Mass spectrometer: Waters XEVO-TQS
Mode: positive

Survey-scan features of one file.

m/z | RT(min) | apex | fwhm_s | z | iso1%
326.626 | 0.47 | 1.1e7 | 16 | - | -
542.414 | 0.95 | 1.8e7 | 180 | - | -
268.370 | 1.11 | 1.9e7 | 133 | - | -
268.306 | 1.11 | 1.8e7 | 73 | - | -
267.986 | 1.11 | 1.8e7 | 41 | - | -
240.586 | 1.16 | 1.6e7 | 19 | - | -
268.434 | 1.16 | 1.6e7 | 51 | - | -
541.966 | 1.16 | 1.5e7 | 70 | - | -
268.498 | 1.21 | 1.6e7 | 38 | - | -
239.754 | 1.27 | 1.5e7 | 32 | - | -
488.005 | 1.27 | 1.4e7 | 44 | - | -
542.222 | 1.37 | 1.9e7 | 73 | - | -
488.517 | 1.48 | 1.5e7 | 22 | - | -
139.561 | 1.48 | 1.5e7 | 19 | - | -
542.542 | 1.69 | 1.6e7 | 111 | - | -
542.158 | 1.74 | 1.7e7 | 117 | - | -
542.094 | 1.79 | 1.7e7 | 73 | - | -
570.643 | 1.79 | 1.6e7 | 41 | - | -
542.606 | 1.79 | 1.4e7 | 60 | - | -
686.947 | 1.85 | 1.7e7 | 85 | - | -
834.866 | 1.85 | 1.7e7 | 66 | - | -
541.902 | 1.85 | 1.4e7 | 44 | - | -
834.610 | 1.90 | 1.7e7 | 47 | - | -
761.387 | 1.90 | 1.6e7 | 38 | - | -
761.451 | 1.90 | 1.5e7 | 35 | - | -
835.250 | 1.90 | 1.5e7 | 41 | - | -
683.298 | 1.90 | 1.5e7 | 28 | - | -
687.203 | 1.90 | 1.5e7 | 70 | - | -
835.186 | 1.90 | 1.4e7 | 35 | - | -
761.643 | 1.90 | 1.3e7 | 32 | - | -
761.899 | 1.90 | 1.2e7 | 32 | - | -
761.259 | 1.95 | 2.0e7 | 54 | - | -
761.771 | 1.95 | 1.3e7 | 35 | - | -
686.627 | 2.00 | 1.9e7 | 95 | - | -
834.930 | 2.00 | 1.7e7 | 70 | - | -
834.802 | 2.00 | 1.5e7 | 41 | - | -
761.707 | 2.00 | 1.3e7 | 35 | - | -
762.091 | 2.00 | 1.3e7 | 35 | - | -
835.378 | 2.00 | 1.3e7 | 32 | - | -
761.323 | 2.06 | 1.8e7 | 51 | - | -
834.738 | 2.06 | 1.7e7 | 54 | - | -
687.139 | 2.06 | 1.7e7 | 66 | - | -
761.579 | 2.06 | 1.4e7 | 38 | - | -
831.282 | 2.06 | 1.2e7 | 25 | - | -
326.626 | 2.06 | 1.2e7 | 38 | - | -
834.994 | 2.11 | 1.7e7 | 41 | - | -
834.674 | 2.11 | 1.7e7 | 47 | - | -
835.122 | 2.11 | 1.5e7 | 41 | - | -
762.027 | 2.11 | 1.4e7 | 32 | - | -
240.586 | 2.11 | 1.3e7 | 35 | - | -
687.267 | 2.11 | 1.2e7 | 38 | - | -
835.058 | 2.16 | 1.7e7 | 41 | - | -
757.291 | 2.37 | 1.7e7 | 47 | - | -
570.067 | 2.43 | 1.3e7 | 89 | - | -
267.986 | 2.43 | 1.2e7 | 47 | - | -
387.760 | 2.48 | 1.4e7 | 158 | - | -
267.922 | 2.48 | 1.1e7 | 44 | - | -
326.561 | 2.48 | 1.1e7 | 44 | - | -
487.877 | 2.53 | 1.5e7 | 120 | - | -
541.902 | 2.53 | 1.2e7 | 35 | - | -
334.820 | 2.53 | 1.2e7 | 35 | - | -
349.159 | 2.53 | 1.1e7 | 41 | - | -
570.131 | 2.58 | 1.5e7 | 123 | - | -
460.608 | 2.58 | 1.4e7 | 28 | - | -
325.985 | 2.58 | 9.9e6 | 57 | - | -
487.941 | 2.64 | 1.4e7 | 41 | - | -
349.287 | 2.69 | 1.3e7 | 54 | - | -
834.802 | 2.69 | 1.2e7 | 22 | - | -
268.498 | 2.74 | 1.4e7 | 63 | - | -
570.643 | 2.79 | 1.3e7 | 60 | - | -
268.626 | 2.79 | 1.2e7 | 28 | - | -
268.946 | 2.79 | 9.2e6 | 13 | - | -
393.329 | 2.85 | 1.3e7 | 22 | - | -
349.095 | 2.85 | 1.2e7 | 35 | - | -
349.351 | 2.85 | 1.0e7 | 19 | - | -
393.009 | 2.90 | 1.3e7 | 22 | - | -
393.265 | 2.90 | 1.2e7 | 19 | - | -
268.690 | 2.90 | 1.2e7 | 25 | - | -
371.116 | 2.90 | 1.1e7 | 22 | - | -
268.754 | 2.90 | 1.1e7 | 16 | - | -
180.983 | 2.95 | 1.8e7 | 38 | - | -
181.239 | 2.95 | 1.6e7 | 35 | - | -
392.945 | 2.95 | 1.4e7 | 19 | - | -
180.919 | 3.01 | 2.0e7 | 38 | - | -
181.047 | 3.01 | 1.8e7 | 32 | - | -
181.175 | 3.01 | 1.8e7 | 32 | - | -
181.111 | 3.01 | 1.7e7 | 35 | - | -
180.663 | 3.01 | 1.5e7 | 28 | - | -
393.201 | 3.01 | 1.4e7 | 35 | - | -
139.497 | 3.01 | 1.2e7 | 19 | - | -
393.137 | 3.01 | 1.2e7 | 28 | - | -
180.791 | 3.06 | 1.8e7 | 32 | - | -
180.855 | 3.06 | 1.8e7 | 41 | - | -
180.727 | 3.06 | 1.5e7 | 35 | - | -
262.800 | 3.06 | 1.4e7 | 25 | - | -
262.864 | 3.06 | 1.3e7 | 28 | - | -
263.184 | 3.06 | 1.3e7 | 16 | - | -
262.608 | 3.06 | 1.1e7 | 13 | - | -
263.056 | 3.11 | 1.6e7 | 25 | - | -
262.928 | 3.11 | 1.4e7 | 25 | - | -
262.992 | 3.11 | 1.3e7 | 19 | - | -
263.120 | 3.11 | 1.3e7 | 25 | - | -
269.010 | 3.11 | 1.3e7 | 25 | - | -
180.599 | 3.11 | 1.1e7 | 19 | - | -
359.594 | 3.22 | 1.9e7 | 95 | - | -
401.907 | 3.22 | 1.4e7 | 28 | - | -
834.930 | 3.27 | 2.0e7 | 19 | - | -
834.674 | 3.27 | 1.9e7 | 22 | - | -
835.058 | 3.27 | 1.9e7 | 19 | - | -
834.994 | 3.27 | 1.9e7 | 19 | - | -
834.802 | 3.27 | 1.8e7 | 19 | - | -
761.451 | 3.27 | 1.6e7 | 28 | - | -
835.250 | 3.27 | 1.5e7 | 32 | - | -
835.314 | 3.27 | 1.4e7 | 19 | - | -
761.963 | 3.27 | 1.4e7 | 19 | - | -
362.794 | 3.27 | 1.3e7 | 38 | - | -
570.003 | 3.27 | 1.1e7 | 66 | - | -
611.865 | 3.32 | 2.1e7 | 25 | - | -
611.929 | 3.32 | 2.1e7 | 22 | - | -
687.011 | 3.32 | 2.1e7 | 44 | - | -
686.947 | 3.32 | 2.1e7 | 25 | - | -
686.627 | 3.32 | 2.1e7 | 19 | - | -
611.417 | 3.32 | 2.1e7 | 19 | - | -
834.610 | 3.32 | 2.1e7 | 35 | - | -
611.737 | 3.32 | 2.1e7 | 22 | - | -
611.993 | 3.32 | 2.0e7 | 25 | - | -
686.691 | 3.32 | 2.0e7 | 28 | - | -
687.139 | 3.32 | 2.0e7 | 19 | - | -
761.259 | 3.32 | 1.8e7 | 38 | - | -
761.323 | 3.32 | 1.8e7 | 22 | - | -
835.122 | 3.32 | 1.7e7 | 32 | - | -
536.077 | 3.32 | 1.6e7 | 22 | - | -
687.267 | 3.32 | 1.6e7 | 32 | - | -
535.757 | 3.32 | 1.6e7 | 22 | - | -
570.195 | 3.32 | 1.6e7 | 76 | - | -
835.186 | 3.32 | 1.6e7 | 19 | - | -
542.542 | 3.32 | 1.5e7 | 73 | - | -
535.565 | 3.32 | 1.4e7 | 22 | - | -
570.323 | 3.32 | 1.4e7 | 127 | - | -
402.419 | 3.32 | 1.4e7 | 111 | - | -
349.031 | 3.32 | 1.1e7 | 79 | - | -
612.121 | 3.37 | 2.1e7 | 22 | - | -
609.433 | 3.37 | 2.0e7 | 28 | - | -
611.289 | 3.37 | 2.0e7 | 25 | - | -
535.949 | 3.37 | 1.7e7 | 22 | - | -
536.141 | 3.37 | 1.6e7 | 22 | - | -
761.387 | 3.37 | 1.6e7 | 19 | - | -
762.091 | 3.37 | 1.6e7 | 19 | - | -
612.377 | 3.37 | 1.6e7 | 19 | - | -
542.158 | 3.37 | 1.5e7 | 70 | - | -
535.693 | 3.37 | 1.5e7 | 22 | - | -
609.369 | 3.37 | 1.5e7 | 13 | - | -
536.205 | 3.37 | 1.5e7 | 22 | - | -
757.291 | 3.37 | 1.4e7 | 19 | - | -
687.331 | 3.37 | 1.4e7 | 13 | - | -
687.395 | 3.37 | 1.4e7 | 19 | - | -
541.966 | 3.37 | 1.3e7 | 51 | - | -
687.075 | 3.43 | 2.1e7 | 120 | - | -
611.801 | 3.43 | 2.0e7 | 25 | - | -
535.821 | 3.43 | 1.6e7 | 22 | - | -
349.223 | 3.48 | 1.1e7 | 25 | - | -
460.543 | 3.64 | 9.7e6 | 51 | - | -
267.858 | 3.69 | 1.5e7 | 19 | - | -
348.903 | 3.74 | 1.0e7 | 16 | - | -
798.959 | 3.74 | 9.1e6 | 13 | - | -
128.613 | 3.80 | 1.4e7 | 13 | - | -
129.189 | 3.80 | 1.2e7 | 16 | - | -
349.095 | 3.80 | 1.1e7 | 16 | - | -
267.730 | 3.80 | 9.9e6 | 16 | - | -
349.159 | 3.80 | 9.4e6 | 16 | - | -
268.946 | 3.85 | 2.0e7 | 25 | - | -
129.061 | 3.85 | 1.9e7 | 19 | - | -
128.869 | 3.85 | 1.9e7 | 35 | - | -
128.997 | 3.85 | 1.7e7 | 16 | - | -
128.805 | 3.85 | 1.6e7 | 16 | - | -
268.690 | 3.85 | 1.6e7 | 25 | - | -
128.677 | 3.85 | 1.4e7 | 16 | - | -
128.741 | 3.85 | 1.4e7 | 13 | - | -
570.643 | 3.85 | 1.2e7 | 51 | - | -
269.266 | 3.85 | 1.1e7 | 28 | - | -
516.746 | 3.85 | 1.0e7 | 28 | - | -
269.074 | 3.90 | 2.0e7 | 28 | - | -
263.120 | 3.90 | 1.9e7 | 41 | - | -
269.202 | 3.90 | 1.9e7 | 25 | - | -
268.626 | 3.90 | 1.9e7 | 28 | - | -
268.882 | 3.90 | 1.8e7 | 25 | - | -
268.754 | 3.90 | 1.8e7 | 25 | - | -
268.818 | 3.90 | 1.8e7 | 28 | - | -
269.138 | 3.90 | 1.7e7 | 28 | - | -
344.998 | 3.90 | 1.3e7 | 22 | - | -
344.870 | 3.90 | 1.2e7 | 19 | - | -
145.131 | 3.95 | 2.0e7 | 47 | - | -
344.934 | 3.95 | 1.2e7 | 22 | - | -
326.177 | 3.95 | 1.0e7 | 32 | - | -
393.137 | 4.01 | 1.2e7 | 35 | - | -
570.579 | 4.01 | 1.2e7 | 32 | - | -
144.939 | 4.06 | 1.9e7 | 51 | - | -
144.683 | 4.06 | 1.9e7 | 41 | - | -
144.875 | 4.06 | 1.8e7 | 54 | - | -
145.067 | 4.06 | 1.8e7 | 47 | - | -
144.811 | 4.06 | 1.8e7 | 47 | - | -
144.747 | 4.06 | 1.6e7 | 51 | - | -
145.195 | 4.06 | 1.4e7 | 35 | - | -
144.619 | 4.06 | 1.3e7 | 38 | - | -
144.555 | 4.06 | 1.3e7 | 35 | - | -
687.139 | 4.06 | 1.0e7 | 28 | - | -
263.184 | 4.11 | 1.4e7 | 41 | - | -
180.663 | 4.17 | 1.9e7 | 51 | - | -
180.599 | 4.17 | 1.7e7 | 51 | - | -
181.303 | 4.17 | 1.5e7 | 51 | - | -
139.497 | 4.17 | 1.2e7 | 22 | - | -
799.023 | 4.17 | 9.8e6 | 19 | - | -
140.329 | 4.22 | 2.1e7 | 38 | - | -
267.922 | 4.22 | 1.8e7 | 57 | - | -
140.393 | 4.22 | 1.0e7 | 22 | - | -
542.030 | 4.22 | 9.9e6 | 19 | - | -
267.538 | 4.27 | 1.1e7 | 13 | - | -
798.767 | 4.27 | 1.1e7 | 16 | - | -
542.606 | 4.27 | 8.5e6 | 19 | - | -
268.114 | 4.32 | 1.9e7 | 92 | - | -
267.730 | 4.32 | 1.4e7 | 19 | - | -
267.666 | 4.32 | 1.2e7 | 19 | - | -
542.414 | 4.32 | 1.1e7 | 19 | - | -
834.098 | 4.32 | 1.1e7 | 22 | - | -
833.458 | 4.32 | 1.1e7 | 16 | - | -
542.094 | 4.32 | 1.0e7 | 19 | - | -
798.831 | 4.32 | 1.0e7 | 19 | - | -
686.883 | 4.32 | 9.7e6 | 28 | - | -
268.050 | 4.38 | 1.9e7 | 57 | - | -
267.858 | 4.38 | 1.9e7 | 19 | - | -
268.242 | 4.38 | 1.7e7 | 60 | - | -
268.178 | 4.38 | 1.7e7 | 60 | - | -
267.794 | 4.38 | 1.6e7 | 51 | - | -
542.286 | 4.38 | 1.3e7 | 19 | - | -
833.778 | 4.38 | 1.1e7 | 38 | - | -
362.794 | 4.38 | 9.9e6 | 22 | - | -
833.714 | 4.43 | 1.1e7 | 44 | - | -
262.864 | 4.64 | 2.0e7 | 47 | - | -
262.928 | 4.64 | 1.9e7 | 76 | - | -
262.800 | 4.64 | 1.7e7 | 82 | - | -
345.190 | 4.64 | 1.7e7 | 19 | - | -
344.550 | 4.64 | 1.6e7 | 19 | - | -
262.992 | 4.69 | 1.8e7 | 73 | - | -
144.939 | 4.75 | 1.5e7 | 120 | - | -
263.120 | 4.75 | 1.4e7 | 13 | - | -
144.747 | 4.75 | 1.3e7 | 54 | - | -
181.111 | 4.80 | 2.1e7 | 171 | - | -
513.737 | 4.80 | 1.8e7 | 168 | - | -
145.131 | 4.80 | 1.5e7 | 92 | - | -
144.875 | 4.80 | 1.5e7 | 95 | - | -
144.811 | 4.80 | 1.4e7 | 127 | - | -
145.003 | 4.80 | 1.3e7 | 82 | - | -
181.303 | 4.80 | 1.3e7 | 108 | - | -
144.683 | 4.80 | 1.2e7 | 38 | - | -
415.094 | 4.80 | 1.0e7 | 13 | - | -
570.387 | 4.80 | 9.5e6 | 28 | - | -
181.175 | 4.85 | 2.0e7 | 171 | - | -
180.791 | 4.85 | 1.8e7 | 168 | - | -
180.663 | 4.85 | 1.6e7 | 123 | - | -
145.067 | 4.85 | 1.4e7 | 73 | - | -
144.619 | 4.85 | 1.2e7 | 35 | - | -
180.535 | 4.85 | 1.1e7 | 25 | - | -
181.239 | 4.90 | 1.7e7 | 171 | - | -
145.195 | 4.90 | 1.2e7 | 54 | - | -
402.099 | 4.90 | 8.9e6 | 25 | - | -
349.287 | 4.90 | 8.7e6 | 22 | - | -
357.033 | 4.96 | 1.2e7 | 28 | - | -
459.967 | 4.96 | 1.1e7 | 70 | - | -
798.895 | 4.96 | 1.1e7 | 101 | - | -
349.223 | 4.96 | 9.5e6 | 28 | - | -
460.159 | 5.01 | 1.1e7 | 38 | - | -
334.692 | 5.06 | 1.9e7 | 280 | - | -
388.592 | 5.06 | 1.4e7 | 177 | - | -
460.031 | 5.06 | 1.1e7 | 38 | - | -
460.352 | 5.06 | 1.1e7 | 44 | - | -
798.511 | 5.06 | 1.0e7 | 19 | - | -
460.480 | 5.06 | 9.6e6 | 19 | - | -
180.855 | 5.11 | 1.9e7 | 171 | - | -
180.983 | 5.11 | 1.9e7 | 168 | - | -
387.824 | 5.11 | 1.4e7 | 267 | - | -
459.903 | 5.11 | 1.2e7 | 85 | - | -
460.415 | 5.11 | 1.1e7 | 79 | - | -
180.727 | 5.17 | 1.6e7 | 164 | - | -
180.599 | 5.17 | 1.4e7 | 79 | - | -
798.767 | 5.17 | 1.2e7 | 130 | - | -
356.713 | 5.17 | 1.0e7 | 25 | - | -
356.777 | 5.17 | 9.6e6 | 60 | - | -
542.094 | 5.17 | 9.6e6 | 32 | - | -
140.265 | 5.22 | 1.9e7 | 164 | - | -
348.903 | 5.22 | 1.0e7 | 28 | - | -
348.839 | 5.22 | 9.1e6 | 41 | - | -
250.829 | 5.22 | 8.5e6 | 38 | - | -
139.561 | 5.27 | 1.6e7 | 95 | - | -
610.137 | 5.27 | 1.3e7 | 142 | - | -
834.226 | 5.27 | 1.0e7 | 44 | - | -
139.625 | 5.33 | 2.0e7 | 114 | - | -
460.287 | 5.33 | 1.0e7 | 44 | - | -
834.354 | 5.33 | 8.7e6 | 28 | - | -
140.329 | 5.38 | 1.4e7 | 70 | - | -
359.594 | 5.38 | 1.2e7 | 73 | - | -
356.969 | 5.38 | 9.5e6 | 35 | - | -
570.195 | 5.43 | 9.4e6 | 19 | - | -
833.586 | 5.48 | 1.3e7 | 120 | - | -
401.971 | 5.48 | 1.2e7 | 19 | - | -
359.082 | 5.48 | 1.1e7 | 92 | - | -
487.749 | 5.54 | 1.5e7 | 174 | - | -
833.138 | 5.54 | 1.3e7 | 149 | - | -
622.170 | 5.54 | 1.1e7 | 25 | - | -
798.959 | 5.54 | 1.1e7 | 123 | - | -
542.350 | 5.54 | 1.1e7 | 70 | - | -
799.151 | 5.54 | 1.1e7 | 79 | - | -
240.202 | 5.59 | 1.7e7 | 270 | - | -
240.138 | 5.59 | 1.7e7 | 270 | - | -
534.029 | 5.59 | 1.1e7 | 32 | - | -
387.952 | 5.64 | 1.5e7 | 273 | - | -
832.818 | 5.69 | 1.4e7 | 168 | - | -
610.009 | 5.69 | 1.2e7 | 146 | - | -
516.426 | 5.69 | 1.0e7 | 38 | - | -
303.644 | 5.75 | 1.9e7 | 286 | - | -
359.018 | 5.75 | 1.3e7 | 120 | - | -
610.201 | 5.75 | 1.1e7 | 76 | - | -
356.905 | 5.75 | 1.1e7 | 32 | - | -
445.949 | 5.75 | 1.0e7 | 19 | - | -
358.761 | 5.80 | 1.4e7 | 149 | - | -
358.953 | 5.80 | 1.2e7 | 130 | - | -
542.158 | 5.80 | 1.2e7 | 95 | - | -
709.990 | 5.80 | 1.1e7 | 44 | - | -
356.969 | 5.80 | 1.1e7 | 28 | - | -
358.313 | 5.80 | 1.1e7 | 19 | - | -
710.182 | 5.80 | 1.0e7 | 25 | - | -
666.208 | 5.80 | 1.0e7 | 19 | - | -
542.542 | 5.80 | 9.2e6 | 35 | - | -
799.407 | 5.80 | 9.1e6 | 32 | - | -
799.471 | 5.80 | 9.0e6 | 19 | - | -
268.306 | 5.85 | 1.9e7 | 216 | - | -
686.115 | 5.85 | 1.8e7 | 226 | - | -
833.714 | 5.85 | 1.3e7 | 130 | - | -
798.703 | 5.85 | 1.2e7 | 142 | - | -
610.265 | 5.85 | 1.1e7 | 92 | - | -
834.290 | 5.85 | 1.0e7 | 32 | - | -
831.986 | 5.91 | 1.9e7 | 171 | - | -
388.528 | 5.91 | 1.4e7 | 204 | - | -
833.842 | 5.91 | 1.4e7 | 123 | - | -
833.778 | 5.91 | 1.3e7 | 136 | - | -
761.003 | 5.91 | 1.3e7 | 155 | - | -
610.073 | 5.91 | 1.2e7 | 180 | - | -
356.713 | 5.91 | 1.1e7 | 28 | - | -
710.310 | 5.91 | 1.0e7 | 38 | - | -
686.947 | 5.91 | 9.9e6 | 22 | - | -
683.426 | 5.96 | 1.9e7 | 213 | - | -
833.202 | 5.96 | 1.5e7 | 142 | - | -
358.633 | 5.96 | 1.3e7 | 164 | - | -
834.162 | 5.96 | 1.2e7 | 123 | - | -
402.419 | 5.96 | 1.1e7 | 136 | - | -
401.971 | 5.96 | 1.0e7 | 13 | - | -
401.907 | 5.96 | 1.0e7 | 28 | - | -
832.946 | 6.01 | 1.8e7 | 164 | - | -
178.614 | 6.01 | 1.5e7 | 171 | - | -
832.562 | 6.01 | 1.5e7 | 158 | - | -
833.330 | 6.01 | 1.4e7 | 133 | - | -
358.890 | 6.01 | 1.2e7 | 95 | - | -
798.831 | 6.01 | 1.2e7 | 98 | - | -
834.098 | 6.01 | 1.1e7 | 111 | - | -
686.627 | 6.01 | 1.1e7 | 57 | - | -
832.050 | 6.06 | 1.8e7 | 174 | - | -
757.355 | 6.06 | 1.8e7 | 180 | - | -
833.394 | 6.06 | 1.3e7 | 139 | - | -
761.131 | 6.06 | 1.2e7 | 139 | - | -
798.575 | 6.06 | 1.2e7 | 155 | - | -
799.023 | 6.06 | 1.2e7 | 111 | - | -
761.259 | 6.06 | 1.1e7 | 76 | - | -
798.447 | 6.06 | 1.0e7 | 66 | - | -
831.922 | 6.12 | 1.8e7 | 161 | - | -
459.839 | 6.12 | 1.4e7 | 168 | - | -
834.226 | 6.12 | 1.1e7 | 44 | - | -
686.819 | 6.12 | 1.1e7 | 57 | - | -
267.602 | 6.17 | 2.1e7 | 200 | - | -
832.498 | 6.17 | 1.5e7 | 180 | - | -
609.945 | 6.17 | 1.3e7 | 149 | - | -
761.195 | 6.17 | 1.3e7 | 104 | - | -
832.114 | 6.22 | 1.8e7 | 183 | - | -
832.370 | 6.22 | 1.6e7 | 164 | - | -
832.882 | 6.22 | 1.5e7 | 155 | - | -
833.906 | 6.22 | 1.2e7 | 123 | - | -
542.478 | 6.22 | 1.0e7 | 38 | - | -
686.371 | 6.27 | 1.4e7 | 149 | - | -
833.650 | 6.27 | 1.3e7 | 139 | - | -
609.881 | 6.27 | 1.3e7 | 152 | - | -
831.474 | 6.27 | 1.3e7 | 123 | - | -
542.094 | 6.27 | 1.2e7 | 76 | - | -
798.511 | 6.27 | 1.1e7 | 89 | - | -
542.350 | 6.27 | 1.1e7 | 28 | - | -
709.925 | 6.27 | 1.1e7 | 32 | - | -
799.215 | 6.27 | 1.0e7 | 92 | - | -
687.011 | 6.27 | 9.5e6 | 41 | - | -
760.491 | 6.33 | 1.7e7 | 213 | - | -
760.875 | 6.33 | 1.4e7 | 177 | - | -
609.753 | 6.33 | 1.3e7 | 158 | - | -
610.329 | 6.33 | 1.2e7 | 19 | - | -
686.563 | 6.33 | 1.2e7 | 57 | - | -
